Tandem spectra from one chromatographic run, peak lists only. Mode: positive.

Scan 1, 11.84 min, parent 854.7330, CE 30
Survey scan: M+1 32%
183.8838:24 184.0739:100 324.3915:24 453.2622:27 673.5178:46

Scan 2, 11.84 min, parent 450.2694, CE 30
52.9395:87 58.4801:81 166.4148:100 215.3778:80

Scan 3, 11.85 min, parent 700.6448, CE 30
79.9182:72 88.1126:100 270.9807:94 289.0688:85 452.2101:87

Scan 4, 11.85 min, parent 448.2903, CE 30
59.7361:83 88.1119:100 100.5425:87 108.7243:75 241.4347:78 307.5816:76 368.6809:86

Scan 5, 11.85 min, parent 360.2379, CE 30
63.9358:90 83.7581:80 97.6417:100 218.7897:80 222.4251:87 336.7013:88

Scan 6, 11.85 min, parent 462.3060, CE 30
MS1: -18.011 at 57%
229.9987:91 418.9734:100 422.9300:88 456.6544:77

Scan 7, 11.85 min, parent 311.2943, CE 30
989.6635:85 1435.0421:96 1549.5140:100

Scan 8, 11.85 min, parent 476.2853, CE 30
64.9934:99 193.2246:92 279.1872:88 401.8568:91 468.9605:100

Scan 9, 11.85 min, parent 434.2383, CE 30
54.9402:66 88.1117:100 136.0283:71 326.3556:72

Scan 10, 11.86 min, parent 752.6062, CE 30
184.0733:100

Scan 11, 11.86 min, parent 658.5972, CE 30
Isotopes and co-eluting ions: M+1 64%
74.3362:29 89.0595:80 117.5051:34 133.0858:100 163.2962:28 488.2924:31

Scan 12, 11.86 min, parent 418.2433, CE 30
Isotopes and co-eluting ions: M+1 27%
88.1122:100 118.9599:88 141.0890:97 153.9753:87 343.8260:90

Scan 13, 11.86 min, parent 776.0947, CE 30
86.0963:21 146.9816:100 570.5468:25 571.5503:10 592.5287:50 593.5325:21 716.5209:29 717.5239:13

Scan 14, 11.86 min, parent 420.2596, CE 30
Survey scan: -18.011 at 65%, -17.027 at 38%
74.1765:88 93.3867:95 153.7607:93 244.3192:100

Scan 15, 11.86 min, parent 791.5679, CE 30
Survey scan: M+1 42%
86.0967:16 146.9822:34 162.9559:41 184.0735:100 733.4987:33

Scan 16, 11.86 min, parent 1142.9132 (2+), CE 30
170.3083:13 184.0733:100 240.6763:15 511.3887:19 776.5955:24 1328.7755:15 2259.7893:17

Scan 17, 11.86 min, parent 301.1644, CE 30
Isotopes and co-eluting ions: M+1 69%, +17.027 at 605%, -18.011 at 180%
64.2435:100 65.5662:75 110.6039:81 217.0913:80

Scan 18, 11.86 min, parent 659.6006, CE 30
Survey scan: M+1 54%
84.0603:100 89.0358:77 129.0418:80 583.4418:85 616.5455:87 641.3064:78

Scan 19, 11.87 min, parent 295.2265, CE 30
66.8433:79 71.2593:76 71.2751:82 75.8606:82 94.7376:84 96.2045:78 160.8155:78 193.0892:98 283.0952:100

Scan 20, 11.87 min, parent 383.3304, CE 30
64.6518:22 86.7232:24 134.6159:21 149.6436:21 278.8779:23 383.3310:100

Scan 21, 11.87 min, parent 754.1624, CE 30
184.0733:100 185.0763:4

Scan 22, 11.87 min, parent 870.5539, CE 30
106.1387:4 184.0732:100 265.9478:5 300.0154:14 301.0132:13 464.3148:6 511.3897:16 753.6103:8 810.5303:5

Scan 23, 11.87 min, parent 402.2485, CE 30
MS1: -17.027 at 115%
88.1119:100 137.9460:69 157.1296:65 246.9718:54

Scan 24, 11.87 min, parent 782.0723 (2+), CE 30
184.0735:29 281.1282:11 464.3140:37 483.2155:10 511.3877:100 512.3912:23 589.1434:11 680.5858:12 810.5425:12 1094.8812:11

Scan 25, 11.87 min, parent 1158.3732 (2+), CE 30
184.0730:85 198.0886:13 242.9769:12 288.8625:13 464.3132:47 511.3895:100 512.3943:27 570.5476:32 596.4150:14 1158.3684:28 1323.4438:12 1780.9166:13 1805.3329:14

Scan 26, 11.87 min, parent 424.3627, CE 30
60.6145:79 122.4265:81 133.0861:100 230.4446:67 239.1492:76 255.6331:86

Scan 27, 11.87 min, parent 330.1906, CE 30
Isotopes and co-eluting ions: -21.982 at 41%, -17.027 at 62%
61.9661:100 85.9135:91 104.9856:85 137.0095:80

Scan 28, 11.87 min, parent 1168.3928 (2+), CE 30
184.0731:100 193.4297:12 363.6998:12 502.7824:14 593.5323:18 716.5291:13 775.6032:28 776.5968:15 1055.2399:15 1234.9730:13 2059.4988:14

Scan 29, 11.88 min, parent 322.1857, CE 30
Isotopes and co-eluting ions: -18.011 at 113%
137.4050:91 155.4453:100

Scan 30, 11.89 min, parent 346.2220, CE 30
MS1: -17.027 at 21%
53.9355:80 60.8946:80 113.0594:93 305.9496:100

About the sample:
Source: Caenorhabditis elegans
Acquired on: Thermo Orbitrap ID-X Tribrid
Method: positive mode lipidomics, C18
Material: whole worms (day 1 adults)
Medium: NGM plates with OP50, 51 mM NaCl
Genotype: osm-8(dr170) mutant
Time: day 1 adult
This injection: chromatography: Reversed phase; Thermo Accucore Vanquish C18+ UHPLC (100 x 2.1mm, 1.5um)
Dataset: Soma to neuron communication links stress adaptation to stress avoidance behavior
